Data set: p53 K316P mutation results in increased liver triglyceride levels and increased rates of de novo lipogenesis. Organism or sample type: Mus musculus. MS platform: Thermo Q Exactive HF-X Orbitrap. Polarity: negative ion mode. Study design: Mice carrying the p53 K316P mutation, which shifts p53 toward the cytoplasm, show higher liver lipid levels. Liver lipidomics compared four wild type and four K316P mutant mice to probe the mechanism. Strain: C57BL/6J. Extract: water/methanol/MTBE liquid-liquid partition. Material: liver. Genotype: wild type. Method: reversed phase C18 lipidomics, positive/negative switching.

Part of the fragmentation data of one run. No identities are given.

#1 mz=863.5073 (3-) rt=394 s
MZ <- c(435.0220)
abundance <- c(100)

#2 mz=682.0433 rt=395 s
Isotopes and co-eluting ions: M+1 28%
MZ <- c(60.9427, 107.0466, 143.0102, 213.0148, 214.9336, 214.9590, 349.2918, 453.0350, 542.0778, 545.4882, 682.0495)
abundance <- c(31, 15, 21, 21, 100, 32, 16, 61, 17, 18, 26)

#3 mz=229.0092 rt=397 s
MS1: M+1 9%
MZ <- c(215.1033, 229.0091)
abundance <- c(1, 100)

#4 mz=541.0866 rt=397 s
MZ <- c(101.0710, 108.0961, 116.9586, 213.0140, 218.8424, 218.8645, 497.0958)
abundance <- c(8, 11, 8, 57, 23, 9, 100)

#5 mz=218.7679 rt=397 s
MZ <- c(68.9511, 85.9413, 89.0234, 132.9900, 170.9870, 178.9924, 190.9898, 198.9818, 198.9992)
abundance <- c(22, 22, 31, 28, 59, 68, 53, 100, 61)

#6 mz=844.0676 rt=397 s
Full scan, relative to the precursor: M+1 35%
MZ <- c(60.9859, 82.0084, 175.8534, 370.4334, 379.1069, 392.3298, 702.8231, 830.4264)
abundance <- c(100, 43, 43, 57, 49, 46, 50, 46)

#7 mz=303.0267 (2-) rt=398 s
MZ <- c(51.4740, 60.7028, 104.0885, 108.0042, 206.8161, 216.9886, 217.1582, 224.4570, 255.0098, 257.0213, 262.9573, 262.9910, 282.9831)
abundance <- c(11, 22, 11, 12, 13, 21, 52, 14, 14, 100, 15, 24, 51)

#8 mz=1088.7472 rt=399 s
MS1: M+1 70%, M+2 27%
MZ <- c(143.1180, 155.0822, 170.1992, 186.1253, 197.1287, 226.1254, 353.9714, 474.9539, 508.3490, 627.1259, 783.0778, 1088.7618)
abundance <- c(43, 72, 32, 57, 100, 39, 31, 37, 40, 35, 43, 40)

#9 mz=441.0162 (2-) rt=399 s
MZ <- c(55.4450, 58.5099, 60.8146, 60.9871, 60.9902, 61.7406, 82.8021, 96.9590, 98.5793, 143.7838, 150.6606, 214.9479, 215.6700, 215.6763, 239.5276, 275.1946, 302.2350, 370.4895, 441.0177)
abundance <- c(6, 6, 6, 7, 9, 6, 6, 9, 7, 7, 7, 6, 14, 12, 7, 6, 10, 6, 100)

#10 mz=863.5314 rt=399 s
MZ <- c(60.9424, 60.9453, 89.0879, 213.0136, 214.9425, 248.2922, 274.1991, 359.0457, 440.8819)
abundance <- c(15, 15, 9, 25, 100, 9, 12, 11, 11)

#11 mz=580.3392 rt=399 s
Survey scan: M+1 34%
MZ <- c(60.9403, 60.9434, 105.8458, 191.1024, 214.9165, 214.9417, 220.1466, 221.1544, 267.2438, 346.1750, 367.0349, 392.8449, 458.8087, 580.3413)
abundance <- c(32, 21, 14, 16, 26, 100, 31, 32, 18, 19, 42, 17, 15, 46)

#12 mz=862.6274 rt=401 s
MZ <- c(60.9861, 67.9261, 203.8599, 213.0140, 282.0296, 302.1873, 325.3346, 538.5729, 632.1077)
abundance <- c(70, 35, 32, 100, 38, 72, 37, 36, 48)

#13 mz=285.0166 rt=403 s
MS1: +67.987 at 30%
MZ <- c(178.9924, 216.9885, 244.9845, 257.0216, 264.9879)
abundance <- c(9, 14, 20, 100, 37)

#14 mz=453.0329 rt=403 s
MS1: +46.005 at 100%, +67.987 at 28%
MZ <- c(55.8930, 75.9045, 103.1244, 143.0105, 213.0142, 453.0355)
abundance <- c(10, 11, 12, 24, 56, 100)

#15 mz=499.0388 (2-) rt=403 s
MZ <- c(50.9285, 51.9360, 53.7822, 57.5854, 60.8640, 60.8669, 70.6758, 127.6729, 194.8418, 213.0152, 215.2939, 292.1942, 301.2933, 354.1726, 438.9813, 453.0335)
abundance <- c(13, 13, 13, 12, 23, 12, 12, 12, 14, 20, 100, 12, 12, 15, 14, 61)

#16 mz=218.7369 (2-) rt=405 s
MZ <- c(59.3460, 60.9879, 69.2859, 79.5720, 132.9901, 154.9927, 156.7043, 170.9867, 178.9926, 190.9897, 198.9822, 199.0000, 231.1418)
abundance <- c(17, 19, 15, 16, 30, 18, 19, 43, 58, 25, 100, 40, 17)

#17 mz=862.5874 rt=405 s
MZ <- c(60.9889, 115.1222, 159.7987, 213.0139, 647.4109, 849.0592)
abundance <- c(100, 35, 46, 77, 40, 45)

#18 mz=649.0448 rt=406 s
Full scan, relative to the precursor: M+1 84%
MZ <- c(60.9851, 169.8822, 277.7054, 435.0228, 649.0447)
abundance <- c(35, 14, 14, 18, 100)

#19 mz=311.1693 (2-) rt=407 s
MZ <- c(60.9873, 60.9904, 64.0881, 83.8899, 98.9549, 136.7804, 174.9563, 183.0114, 184.0190, 198.6008, 229.9906, 250.9915, 257.7026, 279.6046, 290.9842, 293.2143, 296.9995, 311.1687)
abundance <- c(2, 2, 1, 1, 2, 1, 1, 10, 3, 1, 1, 2, 1, 1, 6, 2, 1, 100)

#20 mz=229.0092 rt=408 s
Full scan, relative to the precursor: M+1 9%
MZ <- c(215.0949, 229.0091)
abundance <- c(1, 100)

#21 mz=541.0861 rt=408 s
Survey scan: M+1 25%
MZ <- c(52.0751, 60.9021, 112.0049, 119.0186, 128.0049, 193.1091, 213.0141, 213.0335, 215.0686, 215.1033, 269.0404, 411.7378, 487.3741, 497.0957)
abundance <- c(9, 10, 9, 9, 9, 9, 71, 12, 20, 22, 10, 11, 11, 100)

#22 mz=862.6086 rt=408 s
MZ <- c(60.9849, 151.1364, 213.0142, 709.4025, 797.7113)
abundance <- c(51, 46, 100, 49, 49)

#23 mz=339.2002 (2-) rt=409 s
MZ <- c(60.7045, 63.9770, 72.8547, 100.1821, 183.0123, 183.4274, 215.9148, 217.1639, 230.0945, 278.9854, 290.9845, 298.9934, 313.7393, 318.9848, 339.2003, 347.5649)
abundance <- c(3, 2, 2, 2, 11, 2, 2, 10, 3, 3, 3, 3, 2, 3, 100, 2)

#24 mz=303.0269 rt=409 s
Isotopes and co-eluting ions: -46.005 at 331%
MZ <- c(79.9566, 92.9950, 117.8807, 140.1621, 198.1037, 216.9907, 217.1369, 217.1624, 239.8353, 254.9861, 257.0219, 262.9940, 282.9812)
abundance <- c(13, 13, 12, 11, 13, 32, 23, 34, 11, 13, 100, 18, 35)

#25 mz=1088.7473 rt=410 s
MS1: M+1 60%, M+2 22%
MZ <- c(101.0715, 112.9861, 115.0864, 143.1176, 155.0810, 197.1290, 256.2022, 468.9874, 508.3511, 650.5151, 893.6155, 932.6684, 1088.7437)
abundance <- c(20, 16, 13, 21, 39, 64, 23, 18, 22, 17, 54, 22, 100)

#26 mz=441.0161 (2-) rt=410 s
MZ <- c(60.9870, 60.9900, 90.0518, 96.9591, 125.7642, 134.3473, 140.4488, 215.6497, 215.6888, 302.2333, 402.7179, 441.0165)
abundance <- c(8, 12, 6, 10, 6, 6, 7, 8, 12, 11, 7, 100)

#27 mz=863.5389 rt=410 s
MZ <- c(60.9865, 62.0732, 88.8615, 94.9582, 170.0730, 213.0146, 465.5111)
abundance <- c(91, 41, 40, 40, 45, 100, 53)

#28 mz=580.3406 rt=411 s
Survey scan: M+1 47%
MZ <- c(60.9885, 60.9914, 193.8923, 219.8873, 367.0324, 446.8967, 474.7223, 580.3363)
abundance <- c(57, 49, 52, 55, 100, 63, 58, 86)

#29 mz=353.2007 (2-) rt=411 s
MZ <- c(60.7425, 96.9590, 101.6814, 103.5589, 164.7969, 216.4900, 223.3436, 266.9863, 332.9912, 353.2006)
abundance <- c(8, 33, 5, 5, 8, 20, 6, 10, 8, 100)

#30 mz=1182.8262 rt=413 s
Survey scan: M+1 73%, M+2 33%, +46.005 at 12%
MZ <- c(182.9505, 192.9223, 197.1294, 494.9307, 539.9089, 726.0620)
abundance <- c(64, 63, 100, 67, 83, 68)

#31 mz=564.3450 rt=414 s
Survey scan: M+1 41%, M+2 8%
MZ <- c(77.1111, 315.8843, 376.0196, 564.3438)
abundance <- c(5, 6, 6, 100)

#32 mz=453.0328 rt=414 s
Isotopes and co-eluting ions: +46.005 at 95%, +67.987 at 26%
MZ <- c(61.9463, 72.0426, 78.9864, 143.0105, 213.0140, 218.9506, 225.9259, 232.1180, 341.7406, 453.0366)
abundance <- c(11, 12, 10, 25, 61, 32, 10, 10, 10, 100)

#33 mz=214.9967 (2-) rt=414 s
MZ <- c(72.1163, 80.3352, 107.6660, 125.8726, 128.9943, 157.8613, 166.9920, 186.8977, 194.9867, 195.0060, 218.9521, 237.5342, 239.5766)
abundance <- c(13, 13, 14, 35, 30, 16, 55, 17, 100, 19, 40, 12, 13)

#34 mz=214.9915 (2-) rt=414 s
MZ <- c(60.6373, 112.8346, 116.9945, 122.8936, 125.8721, 128.9947, 150.7122, 166.9918, 173.3658, 194.9877, 214.9931, 218.9301, 233.2276)
abundance <- c(14, 10, 14, 21, 22, 18, 12, 55, 10, 60, 100, 28, 11)

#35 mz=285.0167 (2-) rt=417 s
MZ <- c(60.8664, 72.1222, 120.7366, 178.9915, 199.5122, 206.0146, 215.2984, 216.9903, 218.7346, 244.9848, 249.6087, 257.0219, 264.9873, 295.3396)
abundance <- c(17, 7, 8, 10, 9, 8, 52, 15, 8, 20, 7, 100, 37, 7)

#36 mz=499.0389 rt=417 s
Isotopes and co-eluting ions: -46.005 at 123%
MZ <- c(52.0669, 60.9883, 60.9914, 62.0795, 107.0144, 152.0122, 302.2340, 309.8034, 402.0361, 453.0321)
abundance <- c(25, 36, 28, 18, 18, 22, 39, 20, 22, 100)

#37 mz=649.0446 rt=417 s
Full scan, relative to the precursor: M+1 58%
MZ <- c(60.9869, 75.9614, 204.8977, 278.9047, 295.3346, 352.7168, 435.0234, 451.2753, 481.4498, 649.0433)
abundance <- c(32, 15, 15, 15, 15, 15, 31, 16, 15, 100)

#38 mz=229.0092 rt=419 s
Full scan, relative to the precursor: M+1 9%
MZ <- c(215.0979, 229.0092)
abundance <- c(1, 100)

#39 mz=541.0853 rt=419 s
MZ <- c(60.9026, 60.9891, 60.9922, 134.9068, 195.0232, 213.0137, 215.0847, 215.1267, 224.8347, 340.1575, 382.4352, 497.0963)
abundance <- c(7, 15, 8, 9, 11, 73, 30, 8, 10, 9, 9, 100)

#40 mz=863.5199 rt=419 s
MZ <- c(68.0643, 213.0145, 254.0765, 354.2976, 419.7014)
abundance <- c(26, 100, 27, 35, 28)

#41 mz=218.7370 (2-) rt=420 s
MZ <- c(57.6357, 60.6404, 154.9909, 170.9864, 178.9914, 190.9898, 198.9816, 198.9989)
abundance <- c(21, 30, 32, 58, 78, 34, 100, 80)

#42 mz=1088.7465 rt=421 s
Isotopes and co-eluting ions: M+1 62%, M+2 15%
MZ <- c(128.9225, 143.1186, 155.0823, 197.1291, 213.9592, 256.2030, 302.1981, 630.0262)
abundance <- c(37, 65, 100, 78, 36, 37, 43, 39)

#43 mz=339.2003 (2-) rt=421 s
MZ <- c(55.8599, 60.7322, 70.2884, 72.9754, 131.8526, 144.9504, 169.7286, 183.0114, 192.1270, 216.6581, 274.4744, 278.9845, 290.9870, 298.9950, 318.9797, 339.1999)
abundance <- c(2, 6, 2, 2, 3, 3, 2, 10, 2, 12, 2, 4, 3, 3, 3, 100)

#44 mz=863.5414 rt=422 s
MZ <- c(60.9864, 60.9895, 103.1279, 213.0141, 302.1928, 348.1808, 666.0375)
abundance <- c(38, 48, 41, 100, 73, 38, 44)

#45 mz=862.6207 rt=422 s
MZ <- c(60.9853, 97.0213, 108.0164, 213.0156, 390.8748, 442.2732)
abundance <- c(100, 40, 47, 69, 51, 55)

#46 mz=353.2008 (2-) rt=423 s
MZ <- c(60.7440, 63.3269, 96.9588, 101.3686, 112.0825, 137.9804, 197.1326, 216.4932, 255.3865, 266.9853, 312.9910, 332.9886, 353.2003)
abundance <- c(10, 5, 35, 5, 4, 6, 5, 24, 5, 7, 6, 6, 100)

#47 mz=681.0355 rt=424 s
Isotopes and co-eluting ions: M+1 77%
MZ <- c(60.9865, 213.0099, 235.2191, 397.4105, 406.8744, 452.0350, 681.0370)
abundance <- c(100, 47, 46, 40, 49, 63, 54)

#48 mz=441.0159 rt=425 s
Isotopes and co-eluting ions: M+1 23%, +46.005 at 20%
MZ <- c(60.9883, 60.9913, 383.1639, 441.0167)
abundance <- c(12, 12, 6, 100)

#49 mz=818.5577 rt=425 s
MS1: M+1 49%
MZ <- c(217.1658, 283.9930, 447.0788, 483.4059, 547.7337, 672.5376, 802.4695)
abundance <- c(100, 35, 45, 36, 39, 40, 45)

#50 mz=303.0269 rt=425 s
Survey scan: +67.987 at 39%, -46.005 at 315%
MZ <- c(139.1178, 216.9895, 217.1469, 257.0213, 282.9817)
abundance <- c(14, 35, 50, 100, 34)

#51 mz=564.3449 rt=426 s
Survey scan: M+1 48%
MZ <- c(60.9892, 60.9922, 360.2006, 564.3427)
abundance <- c(43, 28, 30, 100)
